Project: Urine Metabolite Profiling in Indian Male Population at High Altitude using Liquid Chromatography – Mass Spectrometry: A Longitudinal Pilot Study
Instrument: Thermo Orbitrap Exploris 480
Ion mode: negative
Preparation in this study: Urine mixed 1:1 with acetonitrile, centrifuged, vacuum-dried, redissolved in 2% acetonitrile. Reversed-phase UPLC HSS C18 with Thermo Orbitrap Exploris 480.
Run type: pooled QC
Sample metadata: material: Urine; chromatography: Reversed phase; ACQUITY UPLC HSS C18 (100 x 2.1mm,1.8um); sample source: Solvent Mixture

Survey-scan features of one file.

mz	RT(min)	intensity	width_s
256.028	4.44	4.5e6	5
179.046	4.44	4.1e6	5
143.035	4.44	3.7e6	8
605.080	4.44	3.4e6	4
507.127	4.44	3.4e6	4
457.127	4.44	3.1e6	6
296.022	4.44	3.1e6	5
366.082	4.44	3.0e6	6
435.004	4.44	3.0e6	6
163.039	4.44	2.9e6	4
312.017	4.44	2.2e6	8
456.986	4.44	2.1e6	6
569.116	4.44	1.8e6	3
681.168	4.44	1.7e6	6
545.143	4.46	1.2e7	4
340.963	4.46	9.9e6	5
113.061	4.46	9.0e6	3
545.002	4.46	4.0e6	5
819.087	4.46	3.6e6	3
540.047	4.46	3.4e6	5
262.006	4.46	3.1e6	5
568.078	4.46	3.0e6	5
226.389	4.46	2.9e6	10
263.022	4.46	2.4e6	5
185.081	4.46	1.7e6	8
158.082	4.47	1.5e7	4
277.128	4.47	6.4e6	5
343.102	4.47	6.3e6	5
277.001	4.47	4.8e6	5
285.144	4.47	4.4e6	5
1135.357	4.47	3.2e6	4
116.071	4.47	3.0e6	5
443.064	4.47	2.6e6	4
214.108	4.47	2.1e6	5
214.965	4.47	2.0e6	6
873.344	4.49	1.4e7	5
327.071	4.49	7.2e6	4
493.010	4.49	6.0e6	4
472.157	4.49	4.3e6	4
215.092	4.49	3.7e6	6
221.048	4.49	2.5e6	4
154.014	4.49	2.3e6	9
262.074	4.49	2.3e6	5
589.085	4.49	1.9e6	5
108.045	4.49	1.9e6	6
503.048	4.49	1.8e6	6
179.057	4.49	1.8e6	3
219.087	4.51	1.3e7	4
197.807	4.51	4.8e6	5
195.810	4.51	4.2e6	4
392.118	4.51	4.2e6	4
566.116	4.51	3.2e6	5
291.107	4.51	3.1e6	4
395.027	4.51	2.9e6	5
199.804	4.51	2.6e6	5
329.050	4.51	2.4e6	6
258.097	4.51	2.1e6	5
216.087	4.52	4.9e6	6
345.081	4.52	4.7e6	5
121.029	4.52	3.9e6	5
387.092	4.52	3.6e6	4
393.078	4.52	3.3e6	4
521.143	4.52	2.6e6	4
254.102	4.54	7.7e6	4
277.038	4.54	7.2e6	6
100.004	4.54	5.4e6	5
316.150	4.54	5.2e6	5
143.071	4.54	5.1e6	4
475.053	4.54	5.0e6	4
649.150	4.54	5.0e6	3
244.975	4.54	5.0e6	5
395.118	4.54	4.0e6	4
301.055	4.56	1.5e7	5
391.026	4.56	1.5e7	5
228.033	4.56	1.1e7	5
311.076	4.56	8.4e6	5
347.087	4.56	6.5e6	5
333.081	4.56	5.7e6	5
389.107	4.56	5.6e6	6
217.017	4.56	5.1e6	5
278.069	4.56	4.5e6	6
332.043	4.56	3.6e6	4
183.029	4.56	3.0e6	5
322.005	4.56	2.9e6	4
339.071	4.56	2.3e6	5
415.087	4.56	2.1e6	6
234.080	4.58	1.0e7	4
175.097	4.58	7.9e6	9
397.091	4.58	7.5e6	5
303.017	4.58	6.9e6	4
275.113	4.58	6.0e6	4
531.127	4.58	5.5e6	4
246.097	4.58	4.0e6	5
601.187	4.58	3.7e6	4
271.081	4.58	3.4e6	4
605.164	4.58	3.0e6	4
263.113	4.58	2.8e6	4
321.106	4.58	2.7e6	5
199.060	4.58	2.4e6	5
226.390	4.58	2.2e6	8
281.113	4.58	2.2e6	5
528.164	4.58	1.9e6	4
268.082	4.59	1.1e7	7
654.213	4.59	8.3e6	4
528.127	4.59	3.7e6	4
621.237	4.59	3.6e6	4
358.077	4.59	3.5e6	4
547.158	4.59	3.3e6	4
202.108	4.59	2.5e6	4
387.128	4.59	2.4e6	6
675.259	4.59	2.4e6	5
336.119	4.59	2.3e6	4
203.082	4.59	2.2e6	4
306.994	4.59	2.2e6	4
424.196	4.59	1.8e6	4
175.024	4.61	7.4e6	8
570.138	4.61	7.3e6	4
279.053	4.61	5.3e6	4
519.127	4.61	2.2e6	4
377.053	4.61	2.2e6	4
218.988	4.61	1.9e6	7
139.040	4.63	7.4e6	4
231.086	4.63	6.8e6	11
245.012	4.63	6.2e6	4
324.022	4.63	4.3e6	4
242.996	4.63	4.2e6	6
214.108	4.63	3.9e6	5
215.996	4.63	3.7e6	6
327.107	4.63	2.9e6	4
312.071	4.63	2.8e6	5
310.041	4.63	2.2e6	7
302.033	4.63	1.8e6	8
247.027	4.64	1.4e7	9
258.043	4.64	1.2e7	5
253.118	4.64	9.4e6	4
229.118	4.64	8.7e6	5
529.118	4.64	7.0e6	8
383.097	4.64	6.8e6	5
330.166	4.64	4.4e6	5
335.134	4.64	3.6e6	4
373.113	4.64	2.6e6	15
241.107	4.64	2.2e6	7
562.085	4.64	2.0e6	4
159.066	4.64	1.9e6	21
180.066	4.64	1.7e6	6
225.076	4.66	9.5e6	5
373.076	4.66	8.3e6	4
385.112	4.66	6.6e6	5
151.040	4.66	6.5e6	4
197.807	4.66	5.7e6	9
129.055	4.66	5.1e6	5
518.113	4.66	4.8e6	4
195.810	4.66	4.6e6	8
688.135	4.66	4.4e6	4
219.996	4.66	4.1e6	9
194.082	4.66	3.6e6	4
327.071	4.66	3.4e6	5
199.804	4.66	3.2e6	7
484.057	4.66	2.2e6	5
124.016	4.66	1.8e6	8
313.055	4.66	1.8e6	5
209.067	4.68	8.8e6	4
234.080	4.68	8.2e6	7
291.098	4.68	5.6e6	4
436.144	4.68	2.9e6	4
415.159	4.68	2.7e6	4
347.170	4.68	2.6e6	6
426.102	4.68	2.4e6	4
127.040	4.68	2.0e6	5
261.087	4.69	1.6e7	4
279.098	4.69	1.2e7	4
215.092	4.69	1.1e7	5
217.107	4.69	9.3e6	9
272.022	4.69	9.0e6	5
345.081	4.69	6.3e6	4
329.080	4.69	4.0e6	5
246.080	4.69	3.6e6	4
366.082	4.69	3.5e6	5
391.207	4.69	3.2e6	6
374.155	4.69	2.9e6	6
318.064	4.69	2.7e6	4
261.043	4.69	2.6e6	5
252.087	4.69	2.0e6	6
401.144	4.71	1.1e7	5
213.076	4.71	8.9e6	6
160.040	4.71	7.3e6	4
212.001	4.71	5.0e6	7
718.146	4.71	4.7e6	5
216.087	4.71	4.2e6	5
198.076	4.71	3.0e6	4
248.095	4.71	2.8e6	4
487.101	4.71	2.6e6	6
169.086	4.71	2.2e6	6
317.087	4.71	1.7e6	4
246.991	4.73	9.4e6	7
292.085	4.73	7.3e6	6
340.071	4.73	6.3e6	4
403.196	4.73	6.2e6	5
259.129	4.73	4.8e6	5
395.027	4.73	4.6e6	6
